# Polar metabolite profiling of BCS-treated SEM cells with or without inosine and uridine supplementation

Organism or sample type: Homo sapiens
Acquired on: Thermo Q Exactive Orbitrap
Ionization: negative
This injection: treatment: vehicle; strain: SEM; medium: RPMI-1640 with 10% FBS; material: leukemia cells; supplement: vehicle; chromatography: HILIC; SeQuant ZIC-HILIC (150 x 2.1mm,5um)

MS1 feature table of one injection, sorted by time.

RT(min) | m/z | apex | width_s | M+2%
1.19 | 229.977 | 1.5e4 | 10 | -
1.21 | 127.041 | 2.7e4 | 80 | -
1.21 | 118.043 | 2.3e4 | 12 | -
1.21 | 82.041 | 2.0e4 | 17 | -
1.23 | 242.221 | 1.8e4 | 8 | -
1.23 | 292.192 | 1.6e4 | 12 | -
1.23 | 169.125 | 1.5e4 | 11 | -
1.25 | 182.990 | 2.7e4 | 14 | -
1.25 | 426.954 | 2.0e4 | 12 | -
1.25 | 196.026 | 1.8e4 | 29 | -
1.25 | 197.083 | 1.6e4 | 25 | -
1.29 | 125.902 | 2.8e4 | 28 | -
1.29 | 126.094 | 2.0e4 | 22 | -
1.29 | 102.056 | 1.5e4 | 11 | -
1.29 | 130.016 | 1.4e4 | 11 | -
1.31 | 396.971 | 7.1e4 | 74 | -
1.31 | 216.993 | 2.2e4 | 31 | -
1.33 | 227.166 | 3.1e4 | 94 | -
1.33 | 170.997 | 2.1e4 | 52 | -
1.33 | 177.042 | 1.9e4 | 45 | -
1.33 | 277.181 | 1.9e4 | 49 | -
1.33 | 211.019 | 1.7e4 | 13 | -
1.35 | 295.137 | 2.7e4 | 42 | -
1.35 | 273.976 | 2.1e4 | 42 | -
1.35 | 220.179 | 2.0e4 | 18 | -
1.35 | 311.150 | 1.8e4 | 19 | -
1.35 | 299.913 | 1.7e4 | 17 | -
1.37 | 211.207 | 2.0e4 | 25 | -
1.37 | 405.286 | 1.9e4 | 8 | -
1.37 | 111.046 | 1.8e4 | 8 | -
1.37 | 136.005 | 1.8e4 | 30 | -
1.37 | 402.887 | 1.6e4 | 16 | -
1.39 | 190.017 | 2.2e4 | 93 | -
1.39 | 101.036 | 2.2e4 | 19 | -
1.39 | 430.973 | 2.0e4 | 24 | -
1.39 | 170.029 | 1.9e4 | 45 | -
1.39 | 208.986 | 1.9e4 | 22 | -
1.39 | 311.296 | 1.7e4 | 19 | -
1.39 | 154.052 | 1.4e4 | 17 | -
1.41 | 276.932 | 2.6e4 | 69 | -
1.41 | 145.088 | 2.4e4 | 76 | -
1.41 | 309.915 | 1.8e4 | 24 | -
1.41 | 279.163 | 1.6e4 | 8 | -
1.41 | 294.982 | 1.6e4 | 16 | -
1.43 | 129.021 | 4.5e5 | 10 | -
1.43 | 210.973 | 2.2e4 | 11 | -
1.43 | 164.990 | 2.2e4 | 88 | -
1.43 | 353.200 | 1.8e4 | 22 | -
1.43 | 88.040 | 1.7e4 | 7 | -
1.43 | 319.899 | 1.7e4 | 7 | -
1.43 | 99.045 | 1.7e4 | 7 | -
1.45 | 187.135 | 3.3e4 | 94 | -
1.45 | 141.093 | 2.3e4 | 28 | -
1.45 | 215.129 | 2.1e4 | 49 | -
1.45 | 242.961 | 1.9e4 | 45 | -
1.45 | 227.093 | 1.8e4 | 12 | -
1.45 | 722.162 | 1.5e4 | 17 | -
1.47 | 124.005 | 2.7e4 | 18 | -
1.47 | 297.917 | 2.5e4 | 87 | -
1.47 | 291.008 | 2.2e4 | 54 | -
1.47 | 238.109 | 2.1e4 | 29 | -
1.47 | 372.957 | 1.8e4 | 10 | -
1.49 | 183.104 | 2.3e4 | 80 | -
1.49 | 79.957 | 2.2e4 | 81 | -
1.49 | 92.025 | 2.1e4 | 42 | -
1.49 | 238.128 | 1.9e4 | 33 | -
1.49 | 199.992 | 1.7e4 | 11 | -
1.49 | 126.032 | 1.6e4 | 16 | -
1.51 | 106.042 | 1.5e5 | 5 | -
1.51 | 159.068 | 3.5e4 | 93 | -
1.51 | 394.938 | 3.2e4 | 67 | -
1.51 | 513.164 | 2.6e4 | 57 | -
1.51 | 136.053 | 2.4e4 | 23 | -
1.51 | 123.021 | 1.9e4 | 36 | -
1.53 | 199.008 | 2.5e4 | 93 | -
1.53 | 144.977 | 2.3e4 | 19 | -
1.53 | 95.986 | 2.2e4 | 12 | -
1.53 | 219.940 | 2.2e4 | 12 | -
1.53 | 169.015 | 2.0e4 | 14 | -
1.53 | 229.977 | 2.0e4 | 16 | -
1.55 | 141.022 | 3.4e4 | 12 | -
1.55 | 149.110 | 2.7e4 | 39 | -
1.55 | 440.872 | 1.7e4 | 21 | -
1.55 | 170.083 | 1.7e4 | 47 | -
1.55 | 155.109 | 1.7e4 | 14 | -
1.55 | 488.962 | 1.6e4 | 21 | -
1.57 | 302.928 | 2.6e4 | 27 | -
1.57 | 215.093 | 2.3e4 | 51 | -
1.59 | 166.958 | 2.6e4 | 12 | -
1.59 | 167.059 | 2.5e4 | 88 | -
1.59 | 112.014 | 1.7e4 | 52 | -
1.61 | 143.036 | 2.2e4 | 99 | -
1.61 | 211.098 | 2.2e4 | 66 | -
1.63 | 214.146 | 3.3e4 | 95 | -
1.63 | 139.977 | 2.6e4 | 72 | -
1.63 | 192.024 | 2.1e4 | 61 | -
1.63 | 380.863 | 2.0e4 | 27 | -
1.63 | 517.211 | 1.8e4 | 11 | -
1.63 | 139.009 | 1.7e4 | 7 | -
1.63 | 260.981 | 1.5e4 | 6 | -
